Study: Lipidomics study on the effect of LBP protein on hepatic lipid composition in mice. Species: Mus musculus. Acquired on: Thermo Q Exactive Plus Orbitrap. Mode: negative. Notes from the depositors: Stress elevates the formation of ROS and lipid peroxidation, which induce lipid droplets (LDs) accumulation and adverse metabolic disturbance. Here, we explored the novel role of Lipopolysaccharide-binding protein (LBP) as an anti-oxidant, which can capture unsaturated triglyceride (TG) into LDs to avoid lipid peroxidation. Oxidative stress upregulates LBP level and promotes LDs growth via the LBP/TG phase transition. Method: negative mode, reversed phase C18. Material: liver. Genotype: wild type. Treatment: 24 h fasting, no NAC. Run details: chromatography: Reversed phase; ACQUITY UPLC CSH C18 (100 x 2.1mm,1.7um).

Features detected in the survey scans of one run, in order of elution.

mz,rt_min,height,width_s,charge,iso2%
1632.1428,9.69,3.5e5,5,1,-
201.4007,9.71,1.1e6,8,-,-
725.5310,9.71,9.6e5,5,-,-
206.9723,9.71,3.4e5,8,-,-
713.5128,9.71,3.1e5,8,-,-
913.5796,9.73,7.4e5,7,-,-
751.5292,9.73,6.3e5,11,-,-
795.5553,9.73,2.1e5,10,-,-
301.2179,9.75,5.5e5,25,-,-
1588.1496,9.75,2.4e5,7,-,-
795.5735,9.77,1.0e6,4,-,-
855.6922,9.77,9.7e5,5,-,-
213.9053,9.77,8.9e5,8,-,-
801.6123,9.77,4.2e5,17,-,-
827.6296,9.82,6.8e5,8,-,-
1626.1453,9.82,5.9e5,5,-,-
924.5946,9.88,7.2e5,8,-,-
838.5601,9.90,4.9e5,24,1,-
265.1478,9.90,3.2e5,6,-,-
788.5226,9.93,1.0e6,6,-,-
862.5988,9.93,6.3e5,6,-,-
853.6452,9.93,5.5e5,14,-,-
829.5793,9.93,4.1e5,8,-,-
715.5124,9.93,3.6e5,7,-,-
255.2330,9.93,2.0e5,11,-,-
1640.1847,9.95,1.0e6,7,1,73
1591.1698,9.95,3.8e5,12,1,-
233.1545,9.95,1.8e5,14,-,-
207.9050,9.98,9.8e5,7,-,-
820.5607,9.98,7.6e5,8,1,36
830.1416,9.98,4.9e5,7,1,-
1685.1732,9.98,2.8e5,5,-,-
847.5809,9.98,2.6e5,7,-,-
823.5689,9.98,2.3e5,7,-,-
873.6018,9.98,1.9e5,7,-,-
831.0306,10.00,5.2e5,8,-,-
727.5282,10.00,3.0e5,12,-,-
754.5390,10.02,4.2e5,10,-,-
1502.1152,10.04,7.2e5,7,1,-
774.5461,10.04,6.8e5,7,-,-
777.6133,10.07,7.4e5,6,-,-
801.5670,10.07,6.8e5,5,-,-
679.4976,10.07,2.4e5,11,-,-
766.9396,10.13,1.1e6,9,-,-
301.2179,10.13,5.5e5,11,-,-
383.5220,10.15,4.1e5,9,-,-
383.7730,10.15,3.9e5,5,-,-
864.6171,10.15,3.3e5,12,-,-
1556.0650,10.18,5.4e5,10,1,107
1526.1158,10.20,5.8e5,12,-,-
715.4241,10.22,9.9e5,5,1,-
208.0644,10.22,6.7e5,4,-,-
762.5675,10.22,6.2e5,8,-,-
788.5466,10.22,4.6e5,32,-,-
866.6256,10.22,4.3e5,5,-,-
390.8703,10.24,2.0e5,86,-,-
924.5978,10.26,1.0e6,6,1,-
1578.1480,10.26,8.9e5,6,1,64
838.5967,10.29,6.1e5,6,1,-
574.4983,10.29,5.7e5,7,-,-
214.1520,10.29,3.6e5,6,-,-
1555.1492,10.31,6.4e5,7,-,-
279.2328,10.31,3.6e5,179,-,-
1277.8106,10.31,2.4e5,8,-,-
1518.0887,10.33,9.1e5,5,1,46
1494.0895,10.33,7.5e5,4,1,-
743.6218,10.33,6.8e5,7,-,-
842.4644,10.33,6.6e5,7,1,-
743.4797,10.33,6.2e5,7,-,-
800.5587,10.33,5.1e5,7,1,-
900.5938,10.33,4.8e5,10,1,-
1548.1027,10.33,2.6e5,8,1,-
1528.1289,10.33,2.5e5,12,-,-
842.5344,10.33,1.7e5,13,-,-
1261.8162,10.36,3.2e5,5,1,-
818.5300,10.36,2.7e5,11,-,-
1533.0724,10.36,1.8e5,7,-,-
882.5807,10.38,8.6e5,5,1,-
841.6468,10.38,5.6e5,7,1,-
724.5283,10.38,4.7e5,7,1,-
301.2179,10.38,2.7e5,10,-,-
873.6711,10.38,2.2e5,5,-,-
888.6271,10.40,4.5e5,5,-,-
756.5556,10.40,4.3e5,11,1,-
679.4952,10.40,3.6e5,8,1,-
912.5982,10.40,3.3e5,7,-,-
1235.8016,10.40,2.7e5,7,1,-
908.6010,10.40,1.6e5,9,-,-
280.2363,10.40,7.3e4,39,-,-
660.5585,10.42,4.7e5,5,-,-
739.4249,10.42,4.5e5,7,1,-
618.5235,10.42,4.1e5,5,-,-
535.4724,10.42,2.0e5,5,-,-
829.5781,10.42,1.9e5,21,-,-
862.6083,10.44,1.1e6,5,1,15
610.5424,10.44,1.1e6,5,1,-
208.0645,10.44,8.5e5,11,-,-
728.5144,10.44,7.6e5,9,-,-
685.5048,10.44,7.3e5,7,1,25
788.5240,10.44,4.1e5,9,1,-
1233.7337,10.44,2.5e5,22,1,-
722.5138,10.44,2.0e5,11,1,-
748.5267,10.44,2.0e5,8,-,-
741.5262,10.44,1.7e5,13,-,-
726.5416,10.44,1.6e5,8,-,-
839.5611,10.44,1.5e5,21,1,-
620.5230,10.44,1.3e5,8,-,-
452.2782,10.44,1.2e5,9,-,-
304.2362,10.44,1.0e5,15,-,-
681.5306,10.44,1.0e5,7,-,-
651.4766,10.44,9.8e4,5,-,-
857.5172,10.44,9.2e4,12,-,-
738.5094,10.47,9.8e5,11,-,-
613.5167,10.47,6.7e5,7,1,-
714.5089,10.47,5.5e5,11,-,-
878.5159,10.47,2.9e5,12,1,-
858.5257,10.47,2.2e5,14,-,-
902.5147,10.47,2.1e5,8,1,-
922.5826,10.47,2.0e5,22,-,-
667.4977,10.47,1.8e5,7,-,-
550.5215,10.47,1.7e5,7,-,-
797.5909,10.47,1.6e5,10,-,-
1183.7188,10.47,1.5e5,21,-,-
865.5795,10.47,1.5e5,5,-,-
678.4991,10.47,1.4e5,7,-,-
491.3595,10.47,1.3e5,97,1,-
285.2069,10.47,1.2e5,23,-,-
524.2779,10.47,1.1e5,14,-,-
710.5044,10.47,8.1e4,10,-,-
339.1999,10.47,7.5e4,11,-,-
325.1842,10.47,7.0e4,8,-,-
207.1022,10.47,6.5e4,23,-,-
344.1352,10.47,6.4e4,15,-,-
818.5719,10.49,8.8e5,5,-,-
711.5213,10.49,8.1e5,7,1,13
754.5313,10.49,8.1e5,7,-,-
866.6280,10.49,3.1e5,8,1,-
848.5426,10.49,3.1e5,8,1,-
844.5472,10.49,2.7e5,8,1,-
480.3095,10.49,2.3e5,9,1,-
664.5143,10.49,1.9e5,5,-,-
686.5735,10.49,1.8e5,5,-,-
572.4824,10.49,1.8e5,12,1,-
894.5499,10.49,1.5e5,11,-,-
870.5490,10.49,1.2e5,25,-,-
599.5022,10.49,1.0e5,22,-,-
327.2176,10.49,5.8e4,26,-,-
765.4415,10.51,3.6e5,8,-,-
814.5986,10.51,1.4e5,7,-,-
810.5977,10.53,2.8e5,10,1,-
928.5304,10.53,1.8e5,7,1,-
850.5124,10.53,9.1e4,10,-,-
626.5373,10.56,2.8e5,5,-,-
1586.1138,10.56,2.0e5,5,-,-
693.5128,10.56,2.0e5,8,1,-
1560.1000,10.56,1.7e5,7,1,-
913.5994,10.56,1.5e5,15,-,-
892.4818,10.56,1.5e5,8,-,-
616.5087,10.56,1.2e5,7,-,-
782.4986,10.56,9.0e4,34,-,-
293.2120,10.56,5.7e4,10,-,-
674.5134,10.58,3.2e5,7,1,-
1562.1143,10.58,3.0e5,6,1,-
1537.1041,10.58,1.3e5,8,-,-
1584.0969,10.58,9.2e4,6,-,-
220.6562,10.58,7.0e4,6,-,-
738.5431,10.58,6.6e4,19,1,-
1538.1132,10.60,3.2e5,6,-,-
950.6115,10.60,2.7e5,8,1,-
746.5502,10.60,2.6e5,6,1,-
904.5302,10.60,2.4e5,6,1,-
1456.8883,10.60,2.1e5,7,1,-
888.6263,10.60,2.1e5,6,-,-
868.4819,10.60,1.3e5,7,-,-
301.1660,10.60,1.0e5,10,-,-
852.5202,10.60,6.1e4,7,-,-
209.0813,10.60,5.4e4,16,-,-
730.5405,10.63,1.1e6,8,1,12
926.6135,10.63,5.2e5,6,1,-
622.5424,10.63,4.3e5,7,1,-
892.6442,10.63,1.7e5,7,-,-
612.5130,10.63,9.3e4,4,-,-
207.1386,10.63,6.7e4,34,-,-
1520.1048,10.65,2.4e5,7,1,43
786.6098,10.65,2.2e5,7,1,-
886.5159,10.65,2.1e5,5,1,-
1544.1024,10.65,8.9e4,6,-,-
1133.7039,10.65,8.9e4,33,1,-
850.4697,10.67,3.8e5,5,1,-
1502.0967,10.67,3.4e5,5,1,-
844.5484,10.67,3.0e5,8,1,-
779.5691,10.67,2.9e5,7,-,-
1532.1055,10.67,2.8e5,5,1,-
1518.0928,10.67,1.3e5,5,1,-
937.4786,10.67,1.1e5,7,-,-
796.5775,10.67,9.2e4,7,-,-
1529.1151,10.67,6.8e4,5,-,-
648.5582,10.67,6.7e4,8,-,-
271.1914,10.67,6.4e4,26,-,-
239.1288,10.67,5.8e4,25,-,-
231.9313,10.70,1.0e6,102,-,-
676.5454,10.70,8.2e5,5,1,38
816.6132,10.70,6.6e5,8,1,15
848.5438,10.70,6.4e5,7,1,-
703.5649,10.70,5.9e5,5,1,-
908.6377,10.70,3.7e5,12,1,-
800.5492,10.70,3.3e5,5,1,-
1210.7381,10.70,2.1e5,35,-,-
232.9314,10.70,9.5e4,33,-,-
335.0512,10.70,8.3e4,19,-,-
229.9368,10.70,6.1e4,18,-,-
1159.7202,10.72,1.1e6,25,1,24
725.5579,10.72,1.4e5,5,-,-
629.4815,10.74,1.6e5,5,-,-
942.5670,10.74,1.5e5,5,-,-
1181.7025,10.74,7.7e4,14,-,-
1236.7529,10.74,7.1e4,20,-,-
299.9189,10.74,6.2e4,21,-,-
239.0922,10.74,6.1e4,12,-,-
363.8756,10.74,6.0e4,26,-,-
874.5801,10.77,1.0e6,7,1,15
703.5087,10.77,3.4e5,5,-,-
201.6480,10.77,2.7e5,7,-,-
746.5717,10.77,1.7e5,11,-,-
201.8989,10.77,1.3e5,7,-,-
201.6539,10.77,1.1e5,7,-,-
291.0410,10.77,6.9e4,34,-,-
211.0972,10.77,6.2e4,31,-,-
704.5149,10.79,5.7e5,7,-,-
897.6326,10.79,5.4e5,7,1,-
988.6954,10.79,4.8e5,7,1,-
657.5098,10.79,2.9e5,5,1,-
769.6239,10.79,2.3e5,5,-,-
713.5363,10.79,1.9e5,14,1,-
651.4765,10.79,1.7e5,5,-,-
207.4112,10.79,1.5e5,7,-,-
715.4254,10.79,1.5e5,7,-,-
973.6639,10.79,9.0e4,11,-,-
746.5124,10.79,7.2e4,7,-,-
228.1602,10.79,7.1e4,25,-,-
201.9045,10.79,6.4e4,5,-,-
315.2539,10.79,6.0e4,23,-,-
962.6803,10.81,8.5e5,5,1,15
702.5443,10.81,7.8e5,7,1,11
743.6034,10.81,4.4e5,7,1,-
200.9072,10.81,3.4e5,7,-,-
971.6805,10.81,2.5e5,5,2,-
793.5998,10.81,2.4e5,5,-,-
661.5063,10.81,2.3e5,7,-,-
201.1581,10.81,1.6e5,7,-,-
200.9131,10.81,1.6e5,7,-,-
748.5251,10.81,1.2e5,9,-,-
1594.2007,10.81,1.1e5,8,1,-
820.6208,10.81,9.1e4,5,-,-
655.4972,10.83,8.4e5,7,1,-
677.4925,10.83,5.3e5,5,1,34
1591.2403,10.83,3.9e5,5,1,54
687.5207,10.83,3.5e5,5,-,-
870.6234,10.83,2.6e5,5,-,-
688.5234,10.83,2.6e5,5,-,-
654.5007,10.83,2.0e5,5,-,-
1617.2544,10.83,8.9e4,10,1,-
914.6219,10.83,7.0e4,8,-,-
946.5833,10.83,6.3e4,11,-,-
721.5003,10.83,5.9e4,14,-,-
208.1519,10.86,7.7e5,7,2,-
779.5789,10.86,6.5e5,7,-,-
1620.2141,10.86,6.5e5,7,1,50
772.5868,10.86,5.1e5,7,1,-
208.4027,10.86,3.9e5,8,-,-
822.5806,10.86,3.8e5,8,1,40
986.1683,10.86,2.8e5,7,2,-
968.5829,10.86,1.8e5,15,-,-
916.5722,10.86,8.7e4,11,-,-
296.4438,10.86,6.7e4,13,-,-
908.6407,10.88,5.2e5,8,1,-
208.1582,10.88,3.2e5,10,-,-
844.5858,10.88,2.4e5,4,-,-
789.5643,10.88,2.4e5,5,-,-
1189.7471,10.88,1.8e5,28,-,-
208.4090,10.88,1.6e5,7,-,-
849.5973,10.88,1.3e5,10,-,-
824.5433,10.88,1.1e5,20,-,-
1556.1546,10.88,7.6e4,7,-,-
211.1335,10.88,6.6e4,35,-,-
223.0971,10.88,6.5e4,30,-,-
862.5582,10.90,8.5e5,8,1,16
764.5608,10.90,7.0e5,7,-,-
1014.7118,10.90,5.4e5,7,1,-
876.5963,10.90,4.0e5,7,-,-
1643.2681,10.90,3.7e5,5,1,51
1582.1758,10.90,3.5e5,5,1,51
598.5430,10.90,3.0e5,5,1,-
301.2257,10.90,2.4e5,16,-,-
894.4969,10.90,2.1e5,5,-,-
971.6638,10.90,1.7e5,4,-,-
229.0251,10.90,7.6e4,38,-,-
213.9150,10.92,4.4e5,7,2,-
795.6412,10.92,4.3e5,7,1,-
1605.2347,10.92,3.1e5,5,-,-
614.5193,10.92,2.7e5,4,-,-
214.1658,10.92,2.3e5,7,-,-
213.9216,10.92,1.8e5,7,-,-
991.6362,10.92,1.8e5,7,-,-
950.6131,10.92,1.1e5,7,-,-
214.1722,10.92,1.0e5,7,-,-
674.5737,10.92,8.1e4,8,-,-
296.6855,10.92,7.7e4,24,-,-
845.6320,10.95,2.2e5,9,1,-
296.4342,10.95,1.1e5,23,-,-
687.4695,10.97,2.0e5,7,-,-
769.6231,10.97,1.2e5,5,-,-
473.2824,10.97,7.0e4,35,-,-
641.4648,10.97,7.0e4,5,-,-
926.6111,10.99,4.0e5,8,1,-
897.6323,10.99,3.2e5,7,-,-
722.5504,10.99,3.1e5,8,1,-
671.4837,10.99,1.2e5,5,-,-
873.6698,10.99,1.2e5,5,-,-
740.6054,11.01,2.3e5,5,-,-
712.5902,11.01,1.9e5,12,-,-
500.2782,11.01,1.4e5,19,-,-
747.5181,11.01,1.3e5,22,-,-
859.5302,11.01,8.4e4,5,-,-
201.0763,11.01,7.1e4,38,-,-
997.6960,11.03,5.3e5,5,2,-
691.4262,11.03,5.1e5,8,1,-
782.4291,11.03,4.6e5,5,-,-
986.1680,11.03,4.1e5,7,2,-
480.3099,11.03,4.0e5,13,1,-
765.5639,11.03,3.6e5,4,-,-
774.5447,11.03,2.2e5,15,-,-
984.6895,11.03,2.1e5,4,-,-
769.3792,11.03,1.8e5,5,-,-
737.3918,11.03,1.7e5,7,-,-
524.2782,11.03,1.7e5,17,-,-
722.5138,11.03,1.6e5,13,-,-
767.3816,11.03,1.6e5,7,-,-
766.3824,11.03,1.3e5,5,-,-
325.1842,11.03,1.2e5,21,-,-
311.1686,11.03,1.2e5,16,-,-
1181.7034,11.03,9.7e4,12,-,-
830.4953,11.03,8.1e4,19,-,-
649.5545,11.06,5.6e5,7,1,-
708.6149,11.06,5.4e5,5,1,-
724.5195,11.06,5.2e5,7,1,-
739.5118,11.06,4.7e5,16,-,-
823.5902,11.06,4.6e5,5,-,-
875.6411,11.06,3.9e5,5,-,-
715.5778,11.06,3.1e5,7,1,-
635.5419,11.06,3.1e5,7,-,-
790.5755,11.06,2.8e5,6,1,-
605.3735,11.06,2.4e5,12,-,-
715.5137,11.06,2.3e5,15,-,-
999.1833,11.06,2.1e5,9,2,-
577.4272,11.06,2.1e5,8,-,-
868.6452,11.06,1.9e5,7,-,-
716.5240,11.06,1.9e5,13,1,-
311.2015,11.06,1.7e5,20,-,-
739.5493,11.06,1.4e5,13,-,-
1275.7033,11.06,1.3e5,15,1,-
478.2943,11.06,9.5e4,15,-,-
236.0958,11.06,6.5e4,17,-,-
379.2681,11.06,6.2e4,9,-,-
678.5297,11.08,9.1e5,7,1,-
884.6381,11.08,5.8e5,9,1,-
709.4583,11.08,5.4e5,7,1,-
301.2191,11.08,4.4e5,9,-,-
891.6312,11.08,3.1e5,8,-,-
646.4619,11.08,2.1e5,5,-,-
1234.7366,11.08,1.8e5,16,1,-
1198.3813,11.08,1.8e5,6,2,-
579.3553,11.08,1.3e5,8,-,-
341.2697,11.08,1.1e5,24,-,-
220.1465,11.08,1.1e5,11,-,-
786.5295,11.10,4.9e5,8,1,91
856.6060,11.10,2.7e5,20,-,-
221.1543,11.10,2.0e5,19,-,-
452.2782,11.10,1.8e5,17,-,-
1237.0504,11.10,1.7e5,5,-,-
1214.7617,11.10,1.2e5,16,-,-
540.3301,11.10,8.5e4,53,-,-
367.9064,11.10,7.8e4,19,-,-
688.5890,11.12,5.5e5,5,-,-
714.5090,11.12,5.2e5,16,-,-
808.4435,11.12,4.6e5,8,1,-
1211.3887,11.12,4.1e5,5,2,-
914.6337,11.12,3.6e5,8,2,-
242.9433,11.12,1.6e5,11,-,-
339.1998,11.12,1.1e5,17,-,-
792.3958,11.12,9.4e4,9,-,-
267.1435,11.12,8.1e4,31,-,-
249.9778,11.14,6.2e5,15,-,-
767.6029,11.14,6.0e5,7,1,-
235.9258,11.14,4.0e5,15,-,-
236.1051,11.14,3.0e5,20,-,-
735.5243,11.14,1.8e5,5,-,-
795.3964,11.14,1.5e5,8,-,-
387.1144,11.14,1.4e5,13,-,-
584.5240,11.14,1.0e5,17,-,-
